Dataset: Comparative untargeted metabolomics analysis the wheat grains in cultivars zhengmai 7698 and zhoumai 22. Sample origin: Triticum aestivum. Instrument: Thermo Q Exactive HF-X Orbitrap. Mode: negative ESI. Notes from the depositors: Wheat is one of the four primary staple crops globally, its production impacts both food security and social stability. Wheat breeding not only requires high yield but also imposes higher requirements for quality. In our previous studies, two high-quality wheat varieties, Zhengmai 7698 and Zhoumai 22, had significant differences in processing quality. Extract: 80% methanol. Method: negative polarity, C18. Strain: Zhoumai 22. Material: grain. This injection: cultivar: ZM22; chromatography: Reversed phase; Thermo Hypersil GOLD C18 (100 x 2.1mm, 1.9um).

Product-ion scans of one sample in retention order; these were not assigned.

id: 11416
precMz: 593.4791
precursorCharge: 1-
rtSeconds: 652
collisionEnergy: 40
mzs: [65.9657,78.9583,133.0297,202.0185,207.2017,278.9299,297.2438,300.9698,301.0129,312.2130,313.2390,578.4349]
intensities: [7.3,11.7,21.0,8.1,8.0,8.4,100.0,26.1,29.1,8.7,59.1,14.6]

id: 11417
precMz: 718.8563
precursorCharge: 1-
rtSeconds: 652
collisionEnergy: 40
mzs: [66.0600,78.9581,111.8800,113.1020,139.8533,157.1584,255.2349,270.9447,300.9974,562.4386,711.1166]
intensities: [11.8,20.0,12.5,12.8,12.0,12.5,18.9,13.5,100.0,13.4,26.4]

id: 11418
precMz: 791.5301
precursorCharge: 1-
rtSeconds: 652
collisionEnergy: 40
mzs: [79.1135,115.0321,150.0618,300.9857,317.7779,391.9655,548.7287,711.1999]
intensities: [11.2,11.4,11.6,100.0,11.6,11.5,11.8,29.6]

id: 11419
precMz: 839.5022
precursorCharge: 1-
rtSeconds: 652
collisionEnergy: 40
mzs: [192.9466,195.2028,301.0060,325.9980,541.8777,561.0809,703.4830,711.3445]
intensities: [19.6,23.6,100.0,27.4,23.3,21.6,24.6,38.6]

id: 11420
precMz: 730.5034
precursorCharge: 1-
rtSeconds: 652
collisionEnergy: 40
mzs: [140.0575,152.9963,157.1182,161.0812,174.9827,214.9283,214.9544,239.7440,255.2365,301.0053]
intensities: [9.8,17.1,8.4,9.3,8.1,100.0,24.1,9.5,31.8,23.6]

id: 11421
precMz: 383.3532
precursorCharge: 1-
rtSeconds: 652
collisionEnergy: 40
mzs: [110.9747,123.0933,150.9547,178.9479,178.9646,228.2775,300.9765,301.0166,363.0070,383.3574]
intensities: [100.0,4.9,7.3,6.1,47.5,4.1,7.9,7.3,6.7,80.8]

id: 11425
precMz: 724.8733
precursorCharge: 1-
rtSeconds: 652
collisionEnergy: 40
mzs: [112.9855,218.1356,218.1616,301.0061,316.9514,582.0179,597.5842,721.9553]
intensities: [51.2,100.0,44.1,28.5,23.0,22.6,20.5,19.4]

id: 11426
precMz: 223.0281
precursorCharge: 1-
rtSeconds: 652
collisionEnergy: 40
mzs: [74.9896,93.0003,112.9856,116.9959,149.0087,154.9937,182.9881,202.9953,206.9966,223.0281]
intensities: [8.7,2.0,0.6,0.8,7.7,0.6,0.6,0.9,4.4,100.0]

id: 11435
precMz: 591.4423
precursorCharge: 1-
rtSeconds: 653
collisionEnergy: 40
mzs: [105.0334,112.9845,114.9891,133.0286,160.0160,177.0188,180.9729,216.8571,248.9608,250.9641,301.0065,318.9530,576.4192,591.4432]
intensities: [5.8,17.0,4.0,30.4,2.6,3.0,2.8,9.2,4.6,4.8,2.2,2.4,17.1,100.0]

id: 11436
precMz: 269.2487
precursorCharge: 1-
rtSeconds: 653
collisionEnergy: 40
mzs: [132.9795,161.0063,200.8816,209.1468,228.9925,248.9987,269.2487]
intensities: [1.2,1.0,1.0,1.0,2.8,3.5,100.0]

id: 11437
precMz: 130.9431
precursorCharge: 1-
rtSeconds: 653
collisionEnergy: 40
mzs: [51.0596,51.0732,57.3081,58.6445,62.3984,68.1716,87.6364,100.6723]
intensities: [68.7,63.5,63.3,66.7,100.0,69.4,59.6,64.4]

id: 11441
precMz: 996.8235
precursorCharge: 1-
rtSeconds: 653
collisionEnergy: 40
mzs: [176.9299,300.9767,301.0181,317.9717,395.2444,630.5105,709.5800,843.7137]
intensities: [18.1,100.0,27.7,18.1,21.2,20.0,45.0,19.5]

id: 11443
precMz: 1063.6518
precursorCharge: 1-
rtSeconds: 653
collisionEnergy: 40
mzs: [83.0131,139.8657,143.1701,205.1613,215.1948,221.1200,301.0015,333.1753,765.0889,1063.6486]
intensities: [9.4,6.9,8.5,16.2,100.0,12.8,25.9,9.1,8.1,69.8]

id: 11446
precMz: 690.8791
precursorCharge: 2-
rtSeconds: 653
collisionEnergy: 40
mzs: [116.9192,121.1080,126.0324,152.9939,214.1884,300.9878,380.3139,563.6476]
intensities: [7.0,6.1,6.5,7.1,100.0,27.8,7.0,7.2]

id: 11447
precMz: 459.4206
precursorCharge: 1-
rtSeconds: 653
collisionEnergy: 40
mzs: [51.0464,63.0675,112.9852,152.9966,175.8377,216.0691,221.9341,241.7996,255.2373,300.9872,323.2231,391.2345,417.4149,459.4208]
intensities: [3.2,2.1,3.8,3.8,2.1,23.3,2.3,2.1,9.7,3.7,4.3,3.6,4.9,100.0]

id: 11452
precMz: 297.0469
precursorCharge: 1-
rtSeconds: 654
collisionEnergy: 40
mzs: [92.9276,99.8603,132.9815,149.0091,160.9776,211.2133,215.9416,215.9672,228.9680,228.9914,256.9855,264.9890,276.9942,297.0475]
intensities: [11.0,7.4,10.4,47.2,24.6,6.9,12.7,53.0,8.7,8.7,11.9,23.7,14.5,100.0]

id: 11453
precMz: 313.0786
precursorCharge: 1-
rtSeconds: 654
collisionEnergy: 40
mzs: [71.9822,74.9901,91.0210,93.0007,100.0235,146.9610,176.9604,203.0672,244.9870,252.9925,267.2730,272.9954,293.0034,300.9973]
intensities: [5.9,21.2,100.0,11.4,5.1,6.5,8.7,6.1,7.7,11.6,22.1,8.1,5.3,21.9]

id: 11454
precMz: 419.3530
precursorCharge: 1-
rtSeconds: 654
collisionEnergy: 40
mzs: [160.8934,210.0554,274.1039,283.2582,300.9720,301.0146,419.3546]
intensities: [3.8,4.2,4.3,5.3,14.6,10.0,100.0]

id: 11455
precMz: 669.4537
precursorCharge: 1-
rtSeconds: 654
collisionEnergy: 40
mzs: [78.9585,125.0967,152.9962,167.1058,221.7580,255.2358,300.9950,669.4628]
intensities: [31.6,41.4,39.0,28.9,61.7,65.4,100.0,48.1]

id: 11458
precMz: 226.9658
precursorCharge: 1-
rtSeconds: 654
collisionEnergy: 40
mzs: [70.9982,86.9932,92.9956,102.9885,114.9881,130.9827,140.9960,142.9929,158.9778,163.0002,178.9937,181.0732,206.9888,207.0090]
intensities: [3.8,8.5,4.4,12.7,17.6,83.4,4.6,15.2,100.0,11.2,10.0,5.5,5.9,4.4]

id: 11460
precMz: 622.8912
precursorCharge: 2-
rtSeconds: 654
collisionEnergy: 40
mzs: [88.9966,145.3468,145.9365,161.2491,161.2683,216.5594,300.9933,773.4349,1064.9327,1149.3241]
intensities: [10.4,10.8,9.9,12.0,9.4,100.0,28.0,14.9,14.2,12.5]

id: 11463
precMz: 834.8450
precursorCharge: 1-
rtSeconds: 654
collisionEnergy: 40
mzs: [78.9579,96.9696,152.9950,223.0033,241.0115,242.0180,253.0921,255.2327,256.2364,279.2326,280.2369,301.0032,379.2475,710.8132]
intensities: [100.0,23.6,38.9,15.5,54.0,8.9,9.3,71.3,37.0,60.1,49.1,38.5,8.9,18.1]

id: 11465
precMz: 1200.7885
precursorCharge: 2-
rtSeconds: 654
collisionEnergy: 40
mzs: [300.9732,301.0155,360.7256,555.7905,710.9963,2328.1719]
intensities: [100.0,70.7,29.2,28.7,53.7,30.0]

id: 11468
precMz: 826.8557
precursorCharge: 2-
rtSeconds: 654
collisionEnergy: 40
mzs: [165.6458,279.2339,281.2470,282.2568,301.0032,377.4973,449.9470,646.6168,709.5939,766.5451,1062.0590,1468.6516]
intensities: [13.6,100.0,25.0,14.2,96.0,14.3,13.8,16.0,29.0,76.3,16.0,14.6]

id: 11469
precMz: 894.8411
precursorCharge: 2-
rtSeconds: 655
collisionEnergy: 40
mzs: [152.1707,152.3063,158.7644,300.9655,301.0075,709.6128,719.7993,780.9411]
intensities: [14.5,15.1,15.0,32.4,100.0,23.5,17.5,18.8]

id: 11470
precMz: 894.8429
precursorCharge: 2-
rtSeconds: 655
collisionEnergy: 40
mzs: [299.1310,300.9821,539.2610,560.5087,709.5058,1448.7998,1611.6925]
intensities: [14.7,100.0,14.8,14.2,23.7,16.0,18.0]

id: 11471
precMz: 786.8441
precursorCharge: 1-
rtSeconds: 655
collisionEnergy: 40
mzs: [137.0387,160.0498,242.8543,267.9445,300.9994,334.9260,712.0212]
intensities: [9.2,9.0,11.9,9.0,100.0,9.2,33.4]

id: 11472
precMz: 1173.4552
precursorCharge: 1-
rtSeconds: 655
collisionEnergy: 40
mzs: [92.1064,119.8783,301.0079,321.6820,390.1399,518.3948,709.6105,709.7307,833.5202,957.4342]
intensities: [16.6,12.9,100.0,14.2,14.6,15.4,24.5,20.9,16.8,16.9]

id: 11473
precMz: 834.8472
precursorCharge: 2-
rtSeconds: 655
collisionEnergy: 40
mzs: [152.9949,214.0288,223.0012,241.0117,242.0150,255.2328,256.2364,279.2329,280.2363,300.9891,391.2257,392.2304,553.2771,554.2834]
intensities: [43.9,28.5,18.8,67.9,13.1,100.0,56.5,76.7,54.2,8.3,6.8,6.3,6.5,7.9]

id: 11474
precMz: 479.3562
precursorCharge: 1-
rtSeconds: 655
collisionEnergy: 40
mzs: [70.9085,97.1097,111.0912,202.1555,206.9001,249.1546,274.8859,300.9699,301.0139,337.1896,351.2031,479.3579]
intensities: [3.8,4.6,4.7,4.7,19.5,4.5,8.3,21.4,15.2,8.6,10.7,100.0]

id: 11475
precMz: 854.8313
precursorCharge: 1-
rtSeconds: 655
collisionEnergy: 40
mzs: [115.0211,300.9747,301.0168,340.3416,390.0623,635.3719,710.7668,710.8882]
intensities: [14.8,100.0,37.2,16.6,17.8,17.2,27.8,30.2]

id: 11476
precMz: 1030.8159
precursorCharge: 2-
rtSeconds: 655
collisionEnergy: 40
mzs: [142.6259,201.4307,214.9269,214.9533,299.8034,300.9804,301.0165,399.4158,762.9333,986.2665,1308.4507]
intensities: [14.4,15.7,80.0,100.0,14.4,50.5,17.5,15.6,15.4,16.2,19.2]

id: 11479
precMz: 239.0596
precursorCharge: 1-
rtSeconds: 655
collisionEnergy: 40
mzs: [74.9896,91.0209,102.9555,112.9844,149.0101,222.9926,223.0047,223.0278,239.0627]
intensities: [5.3,9.2,49.6,4.2,3.2,2.3,4.3,100.0,3.3]

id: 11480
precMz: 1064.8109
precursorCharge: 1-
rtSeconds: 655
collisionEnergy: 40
mzs: [115.0963,216.9462,301.0001,560.4507,622.0659]
intensities: [13.7,100.0,25.0,12.4,12.5]

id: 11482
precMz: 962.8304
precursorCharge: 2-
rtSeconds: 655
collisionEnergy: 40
mzs: [200.0865,279.2318,300.9802,465.3745,711.3424,846.8137,1040.4603,1081.4889]
intensities: [21.3,29.1,100.0,19.5,47.0,22.0,24.1,18.8]

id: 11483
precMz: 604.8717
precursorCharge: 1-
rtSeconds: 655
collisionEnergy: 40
mzs: [59.3829,62.4915,62.4945,113.3998,159.2834,177.4536,221.6392,300.9915,326.0510,390.7659]
intensities: [12.4,19.6,24.5,16.4,15.6,15.6,19.0,100.0,16.4,19.9]

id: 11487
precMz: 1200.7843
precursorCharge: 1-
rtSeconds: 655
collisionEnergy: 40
mzs: [105.9805,275.8128,300.9685,301.0127,710.0856,710.2007,792.3383,975.2495]
intensities: [24.9,30.0,92.4,100.0,33.2,50.8,25.9,30.4]

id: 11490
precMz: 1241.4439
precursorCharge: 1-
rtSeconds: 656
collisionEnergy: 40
mzs: [91.0876,117.0385,215.7728,215.7991,300.9626,301.0001,500.0897,684.7886]
intensities: [11.5,11.1,100.0,37.1,11.5,41.6,14.5,13.5]

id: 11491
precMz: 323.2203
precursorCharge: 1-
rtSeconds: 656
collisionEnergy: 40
mzs: [164.8976,186.9408,219.0080,224.1119,242.9892,255.2330,283.0067,300.9678,301.0127,323.2213]
intensities: [6.9,12.4,7.6,6.2,7.0,100.0,7.3,27.9,32.5,53.8]

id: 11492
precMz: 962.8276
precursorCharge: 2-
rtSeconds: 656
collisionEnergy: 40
mzs: [220.6396,255.3485,279.2327,300.9749,301.0164,330.7689,474.3108,575.8783,710.2106,710.3390]
intensities: [20.8,29.9,37.5,100.0,47.5,22.1,22.2,25.0,41.9,30.3]

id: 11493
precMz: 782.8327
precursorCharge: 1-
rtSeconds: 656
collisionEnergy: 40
mzs: [123.9366,213.9903,278.3399,300.9778,322.2720,355.7311,388.8000,555.5532]
intensities: [6.5,100.0,5.8,20.9,5.5,6.1,7.8,5.8]

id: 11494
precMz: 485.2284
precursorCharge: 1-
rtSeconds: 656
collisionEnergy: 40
mzs: [102.9561,112.9855,152.9969,212.9364,215.2116,215.2368,280.9238,281.2490,301.0029,335.0783,349.2391,417.2410]
intensities: [5.5,7.7,15.8,4.2,41.8,11.2,7.5,100.0,16.2,4.7,4.5,58.0]

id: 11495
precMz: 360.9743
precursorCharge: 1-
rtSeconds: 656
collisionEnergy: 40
mzs: [89.0232,96.9594,112.9855,126.9093,157.0108,211.8467,225.0004,293.1824,301.0014,320.9978]
intensities: [99.4,10.1,21.6,6.7,100.0,9.8,12.0,19.4,41.4,9.1]

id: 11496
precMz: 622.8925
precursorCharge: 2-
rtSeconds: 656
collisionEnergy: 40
mzs: [100.4774,113.2355,178.9323,255.2325,300.9940,315.6954,323.6287,712.4388,712.5607,1176.9773]
intensities: [10.3,10.2,10.8,10.6,100.0,9.7,10.8,18.3,16.6,10.6]

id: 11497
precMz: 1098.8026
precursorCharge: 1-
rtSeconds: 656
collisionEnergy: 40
mzs: [82.2913,87.7017,95.3525,216.3235,216.3500,300.9695,301.0054,342.1449]
intensities: [18.2,14.8,17.4,100.0,60.1,30.6,39.4,15.6]

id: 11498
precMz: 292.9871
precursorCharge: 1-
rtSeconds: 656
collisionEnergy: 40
mzs: [89.0233,92.9956,96.9589,112.9853,157.0108,220.1490,252.9908,292.9882]
intensities: [97.5,7.3,100.0,11.9,63.2,7.7,8.5,13.2]

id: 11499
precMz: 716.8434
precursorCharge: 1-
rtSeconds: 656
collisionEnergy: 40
mzs: [78.9579,102.8862,152.9946,185.9994,221.7535,221.7740,247.8988,255.2330,256.2375,300.9896,460.2906,498.9344,709.9581]
intensities: [37.5,4.0,28.6,4.3,9.0,5.4,4.9,100.0,7.1,19.0,6.6,4.8,5.4]

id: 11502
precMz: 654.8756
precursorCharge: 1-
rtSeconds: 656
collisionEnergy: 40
mzs: [60.2192,62.5068,68.2871,124.2810,169.7534,199.5346,223.0393,300.9793,455.3819]
intensities: [16.4,48.3,15.2,16.9,18.6,16.7,20.0,100.0,18.5]

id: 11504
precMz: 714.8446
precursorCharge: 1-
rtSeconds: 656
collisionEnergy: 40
mzs: [78.9577,96.9689,152.9947,205.9619,255.2059,255.2330,300.9686,301.0121,595.7567,711.4879]
intensities: [34.1,3.0,41.1,3.8,4.8,100.0,9.0,12.3,3.6,5.5]

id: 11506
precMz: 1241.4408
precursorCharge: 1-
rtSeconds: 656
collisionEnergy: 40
mzs: [108.8798,193.1415,300.9987,357.0934,466.9612,486.7151,495.2136,498.0497,710.7300]
intensities: [11.3,14.0,100.0,12.4,12.5,12.7,14.3,12.3,30.5]

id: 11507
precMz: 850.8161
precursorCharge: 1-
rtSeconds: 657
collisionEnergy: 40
mzs: [143.1607,300.9994,488.6833,600.9696,616.0872,711.8542,833.2916]
intensities: [19.0,100.0,21.4,20.5,23.3,39.0,22.5]

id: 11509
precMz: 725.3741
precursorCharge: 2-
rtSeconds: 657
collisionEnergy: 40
mzs: [107.1584,112.9847,157.8831,180.9723,248.9608,249.6273,300.9826,316.9483,384.9368,452.9218,529.1451,589.5276,711.7774,1320.1791]
intensities: [10.4,100.0,10.0,17.6,34.8,9.7,51.6,48.4,28.6,14.1,12.0,11.2,22.5,11.7]

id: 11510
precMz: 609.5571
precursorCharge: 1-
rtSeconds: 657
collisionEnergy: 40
mzs: [89.8814,221.7479,221.7688,300.9965,309.2048,531.3351]
intensities: [39.4,100.0,72.8,96.0,49.7,52.8]

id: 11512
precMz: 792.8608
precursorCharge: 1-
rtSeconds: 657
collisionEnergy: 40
mzs: [112.9853,174.1648,234.9955,248.9615,300.9607,301.0023,307.2777,359.0432,384.9384,456.1272,602.8109,709.5964]
intensities: [29.8,15.3,16.1,16.9,36.2,100.0,16.1,15.8,21.2,19.2,15.3,25.7]

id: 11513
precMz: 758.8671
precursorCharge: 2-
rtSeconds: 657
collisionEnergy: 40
mzs: [112.9846,145.0839,214.7709,300.9828,310.1092,324.1003,354.2841,935.2693,1318.6144]
intensities: [7.9,8.2,100.0,27.4,7.6,7.3,9.5,9.0,9.5]

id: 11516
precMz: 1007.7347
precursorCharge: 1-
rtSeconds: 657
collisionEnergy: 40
mzs: [78.9585,255.2365,267.3172,279.2331,300.9998,1007.7384]
intensities: [10.8,12.6,8.2,100.0,64.1,54.7]

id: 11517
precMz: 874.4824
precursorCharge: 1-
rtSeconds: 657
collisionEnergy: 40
mzs: [62.5106,62.5136,68.3045,110.1999,152.7738,154.5965,300.9897,357.9993,709.7943]
intensities: [20.5,15.6,12.1,13.1,12.3,11.2,100.0,13.6,22.8]

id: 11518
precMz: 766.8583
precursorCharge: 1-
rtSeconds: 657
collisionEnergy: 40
mzs: [250.9798,271.7984,279.2363,300.9831,359.7336,417.9693,710.2104]
intensities: [9.8,11.7,23.9,100.0,11.7,11.5,30.4]

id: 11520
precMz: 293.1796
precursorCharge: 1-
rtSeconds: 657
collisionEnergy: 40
mzs: [89.0233,96.9590,112.9857,157.0110,175.0225,182.9736,221.1569,273.0010,293.1796]
intensities: [59.1,67.2,5.5,39.6,3.7,4.3,5.0,4.2,100.0]

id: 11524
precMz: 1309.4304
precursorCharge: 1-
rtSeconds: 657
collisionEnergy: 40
mzs: [110.9248,110.9414,155.1102,221.7751,300.9854,389.2560,581.5590,711.2693,711.3885,980.8530,1077.2219,1170.3047]
intensities: [10.1,9.9,11.0,9.9,100.0,9.7,13.1,13.7,23.3,13.5,11.4,12.1]

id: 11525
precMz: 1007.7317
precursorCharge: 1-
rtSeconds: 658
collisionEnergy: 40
mzs: [176.9526,255.2369,260.2561,279.2325,300.9695,301.0121,328.8449,338.7783,862.5064,1007.7357]
intensities: [12.3,22.2,14.4,100.0,38.7,33.0,13.6,13.8,15.1,70.9]

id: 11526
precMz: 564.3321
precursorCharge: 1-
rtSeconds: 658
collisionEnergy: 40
mzs: [112.9853,279.2356,290.9521,301.0014,504.3177]
intensities: [18.2,31.9,26.9,100.0,44.4]

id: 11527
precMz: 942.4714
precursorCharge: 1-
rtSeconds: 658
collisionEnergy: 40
mzs: [156.1585,157.9229,300.9699,301.0137,567.2302,710.4139,710.5380]
intensities: [25.0,28.1,100.0,92.9,27.7,44.2,55.4]

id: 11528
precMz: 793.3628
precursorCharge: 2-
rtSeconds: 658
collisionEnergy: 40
mzs: [112.9847,128.0201,130.7615,161.1737,233.4660,248.9585,300.9873,311.6504,316.9447,376.6299,384.9361,710.4424,877.1746]
intensities: [63.7,12.8,12.9,11.9,16.9,23.9,100.0,10.8,17.2,14.4,26.5,27.5,16.4]

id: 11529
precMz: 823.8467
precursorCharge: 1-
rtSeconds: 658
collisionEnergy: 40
mzs: [274.6932,287.9105,300.9964,573.7664,711.5986]
intensities: [20.5,18.6,100.0,19.2,38.7]

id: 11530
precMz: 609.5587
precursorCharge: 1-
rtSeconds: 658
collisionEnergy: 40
mzs: [58.8658,62.4307,91.4566,102.2990,118.2666,146.3933,214.3215,300.9822]
intensities: [6.9,13.3,6.5,7.1,6.6,7.2,100.0,32.1]

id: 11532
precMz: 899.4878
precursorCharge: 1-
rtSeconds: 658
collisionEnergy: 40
mzs: [67.9091,159.0347,213.0551,221.7496,221.7708,300.9489,301.0056,709.8380]
intensities: [35.4,34.8,33.1,88.6,37.3,61.9,100.0,50.6]

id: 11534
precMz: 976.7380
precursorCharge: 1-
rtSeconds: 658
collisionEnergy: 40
mzs: [78.9578,102.0706,152.9962,234.8183,244.9173,255.2330,279.2331,300.9861,710.6626,887.0280,976.7380]
intensities: [16.1,3.2,3.3,3.0,3.0,40.0,100.0,19.1,5.3,3.6,66.9]

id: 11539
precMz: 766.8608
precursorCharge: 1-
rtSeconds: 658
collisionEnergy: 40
mzs: [66.0310,88.9506,128.9193,279.2381,301.0013,448.8064,460.1160,710.8771]
intensities: [21.5,18.6,21.8,28.6,100.0,21.4,21.3,26.5]

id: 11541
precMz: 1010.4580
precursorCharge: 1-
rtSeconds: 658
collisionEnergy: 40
mzs: [279.2351,300.9881,352.7788,633.2011,710.2476]
intensities: [19.3,100.0,11.0,12.5,23.8]

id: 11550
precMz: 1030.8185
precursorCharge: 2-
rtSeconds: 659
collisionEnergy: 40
mzs: [159.4263,202.9965,204.7071,214.4263,286.4473,300.9905,327.7498,596.8000,1071.1702]
intensities: [6.6,6.5,6.5,100.0,6.7,26.3,6.5,7.6,7.4]

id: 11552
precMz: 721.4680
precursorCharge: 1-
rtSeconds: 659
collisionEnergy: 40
mzs: [78.9586,86.9961,152.9966,255.2359,300.9801,416.0410,449.7270,710.9036]
intensities: [29.7,13.9,23.3,21.8,100.0,14.4,16.0,43.4]

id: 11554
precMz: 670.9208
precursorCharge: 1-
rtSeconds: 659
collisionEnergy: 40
mzs: [78.9585,79.8765,145.0164,152.9964,221.7456,221.7676,255.2360,279.2375,300.9916,391.2294,572.0286]
intensities: [74.8,26.0,26.8,89.9,64.7,44.8,81.8,33.4,100.0,50.1,28.5]

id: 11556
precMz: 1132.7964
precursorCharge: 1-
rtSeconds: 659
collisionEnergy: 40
mzs: [98.9388,272.7473,300.9789,474.9967,538.9880,710.0576]
intensities: [13.8,16.1,100.0,14.2,16.2,25.8]

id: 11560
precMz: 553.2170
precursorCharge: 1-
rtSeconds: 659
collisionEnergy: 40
mzs: [78.9586,91.9271,102.9565,112.9854,180.2227,280.9219,281.2487,296.0429,300.9628,301.0054,417.2433,485.2355]
intensities: [31.2,16.5,25.9,29.1,14.8,17.8,100.0,16.4,34.2,92.1,29.2,54.6]

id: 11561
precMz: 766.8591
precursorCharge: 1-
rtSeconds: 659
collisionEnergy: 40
mzs: [76.9975,82.1034,111.1133,129.0705,161.0835,232.2595,279.2358,300.9604,301.0015,315.1713,318.8376,326.8062,711.9676]
intensities: [10.3,10.4,12.9,10.3,9.8,12.6,23.1,16.8,100.0,10.8,12.8,11.0,31.2]

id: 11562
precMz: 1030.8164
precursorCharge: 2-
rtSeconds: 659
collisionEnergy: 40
mzs: [213.4803,213.5059,216.3607,300.9943,546.1285,1909.9183]
intensities: [100.0,22.0,5.3,33.7,6.4,6.8]

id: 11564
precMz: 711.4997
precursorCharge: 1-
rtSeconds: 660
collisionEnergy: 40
mzs: [144.1356,279.2365,281.2503,300.9911,491.5503,628.7322]
intensities: [9.8,30.1,25.4,100.0,11.7,10.5]

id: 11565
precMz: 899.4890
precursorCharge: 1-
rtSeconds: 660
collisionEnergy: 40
mzs: [69.0195,86.1148,120.1083,221.7597,300.9911,301.0529]
intensities: [19.0,21.4,22.3,52.8,100.0,21.3]

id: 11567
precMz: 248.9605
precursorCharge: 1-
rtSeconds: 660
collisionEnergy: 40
mzs: [112.9845,180.9724]
intensities: [100.0,3.5]

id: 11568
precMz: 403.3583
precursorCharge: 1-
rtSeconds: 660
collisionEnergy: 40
mzs: [81.0340,100.9334,112.9852,115.9200,130.9432,198.9334,300.9632,301.0061,359.3737,361.3477,403.3585]
intensities: [1.4,1.1,0.5,2.0,3.6,1.3,0.8,2.1,0.6,4.9,100.0]

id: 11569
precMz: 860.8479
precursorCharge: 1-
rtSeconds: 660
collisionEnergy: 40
mzs: [99.1144,112.9854,213.7808,213.8064,301.0021]
intensities: [5.8,9.1,13.8,100.0,26.7]

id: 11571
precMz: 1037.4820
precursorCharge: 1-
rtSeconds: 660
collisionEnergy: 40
mzs: [255.2357,301.0036,475.3055,528.6885,833.5387,837.9756]
intensities: [34.2,40.8,26.5,28.6,100.0,30.2]

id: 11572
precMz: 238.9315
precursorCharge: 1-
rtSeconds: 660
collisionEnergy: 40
mzs: [74.9896,91.0209,102.9557,112.9856,149.0107,206.9991,214.0654,214.0909,222.9933,223.0280]
intensities: [5.9,7.1,41.6,2.9,3.1,2.9,9.6,3.0,2.9,100.0]

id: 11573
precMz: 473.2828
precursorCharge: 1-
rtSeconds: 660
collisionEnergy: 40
mzs: [129.0325,168.0331,205.1594,215.0685,273.1630,287.1873,300.9868,301.0283,349.7095,457.2600,473.2823]
intensities: [2.2,2.0,13.2,2.5,2.2,2.1,14.5,3.1,2.1,6.1,100.0]

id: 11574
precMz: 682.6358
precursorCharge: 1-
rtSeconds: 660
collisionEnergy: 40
mzs: [207.1342,300.9771,301.0204,336.9107,337.3533,398.1053,480.3311,594.8340,682.6444]
intensities: [12.4,100.0,28.0,12.0,17.3,10.9,12.5,12.0,50.8]

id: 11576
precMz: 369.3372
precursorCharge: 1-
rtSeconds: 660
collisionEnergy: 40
mzs: [83.0497,97.0116,136.9323,164.9266,174.9571,186.0798,215.0370,215.0737,215.1097,221.7406,221.7620,300.9914,323.3360,369.3380]
intensities: [6.0,5.6,4.4,16.9,6.3,4.2,4.5,7.4,16.0,8.5,7.5,6.6,8.0,100.0]

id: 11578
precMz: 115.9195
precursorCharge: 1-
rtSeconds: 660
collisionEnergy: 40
mzs: [55.8875,56.7899,60.6036,62.3916,68.5770,79.8996,80.8383,87.2028,96.6464,99.9257,115.9197]
intensities: [7.7,7.8,7.9,17.8,8.0,7.8,7.9,7.4,10.0,22.6,100.0]

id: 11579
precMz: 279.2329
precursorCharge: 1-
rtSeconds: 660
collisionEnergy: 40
mzs: [59.0639,64.0538,175.0178,190.9939,218.9889,238.9958,259.0032,261.2258,279.2331]
intensities: [0.6,0.7,0.6,0.7,1.1,1.7,1.6,1.2,100.0]

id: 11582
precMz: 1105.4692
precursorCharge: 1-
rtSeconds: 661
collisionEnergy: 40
mzs: [91.9724,216.9465,300.9910,592.1286,711.0856,711.2131,833.5220]
intensities: [13.8,11.1,100.0,12.7,19.5,24.9,14.3]

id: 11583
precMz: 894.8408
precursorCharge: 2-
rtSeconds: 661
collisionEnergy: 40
mzs: [124.9892,131.6148,132.5688,154.9795,301.0070,591.5467,614.3910,711.8108,776.8341,783.1325,1243.7832]
intensities: [13.7,15.8,15.3,16.7,100.0,18.3,18.4,39.1,18.2,16.6,20.4]
